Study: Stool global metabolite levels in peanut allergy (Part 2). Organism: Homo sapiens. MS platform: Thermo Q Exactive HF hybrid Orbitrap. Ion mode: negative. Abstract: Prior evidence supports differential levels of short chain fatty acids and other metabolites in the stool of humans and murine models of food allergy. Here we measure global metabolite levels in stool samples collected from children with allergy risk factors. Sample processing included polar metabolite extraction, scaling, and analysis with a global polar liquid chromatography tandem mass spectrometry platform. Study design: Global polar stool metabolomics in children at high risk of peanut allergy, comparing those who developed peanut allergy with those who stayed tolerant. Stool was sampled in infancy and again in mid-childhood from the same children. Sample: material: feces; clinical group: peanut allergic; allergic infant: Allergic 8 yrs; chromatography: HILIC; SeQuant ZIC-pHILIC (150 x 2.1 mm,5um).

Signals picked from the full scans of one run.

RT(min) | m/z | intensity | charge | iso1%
2.96 | 241.284 | 6.0e4 | - | -
2.96 | 317.115 | 5.9e4 | - | -
2.96 | 399.185 | 5.9e4 | - | -
2.98 | 371.259 | 2.6e5 | - | -
2.98 | 525.380 | 2.3e5 | - | -
2.98 | 475.306 | 1.9e5 | - | -
2.98 | 369.264 | 1.6e5 | - | -
2.98 | 276.161 | 1.4e5 | - | -
2.98 | 284.154 | 1.3e5 | - | -
2.98 | 217.654 | 1.2e5 | - | -
2.98 | 272.171 | 1.2e5 | - | -
2.98 | 277.209 | 1.0e5 | - | -
2.98 | 555.299 | 1.0e5 | - | -
2.98 | 421.235 | 9.9e4 | - | -
2.98 | 257.212 | 9.9e4 | - | -
2.98 | 244.677 | 9.6e4 | - | -
2.98 | 357.264 | 9.0e4 | - | -
2.98 | 291.125 | 7.9e4 | - | -
2.98 | 277.164 | 7.0e4 | - | -
2.98 | 493.354 | 6.2e4 | - | -
2.98 | 361.202 | 5.3e4 | - | -
3.00 | 415.216 | 3.2e5 | - | -
3.00 | 265.181 | 3.0e5 | 2 | 34
3.00 | 185.154 | 2.7e5 | - | -
3.00 | 263.194 | 2.5e5 | 2 | 48
3.00 | 201.104 | 2.1e5 | - | -
3.00 | 254.126 | 2.1e5 | - | -
3.00 | 317.124 | 2.0e5 | 2 | 41
3.00 | 401.200 | 1.8e5 | - | -
3.00 | 266.690 | 1.7e5 | - | -
3.00 | 205.152 | 1.7e5 | - | -
3.00 | 393.195 | 1.6e5 | - | -
3.00 | 251.667 | 1.5e5 | - | -
3.00 | 274.643 | 1.5e5 | - | -
3.00 | 385.259 | 1.3e5 | - | -
3.00 | 409.296 | 1.3e5 | - | -
3.00 | 260.133 | 1.2e5 | - | -
3.00 | 459.209 | 1.2e5 | - | -
3.00 | 523.328 | 1.1e5 | - | -
3.00 | 96.969 | 1.0e5 | - | -
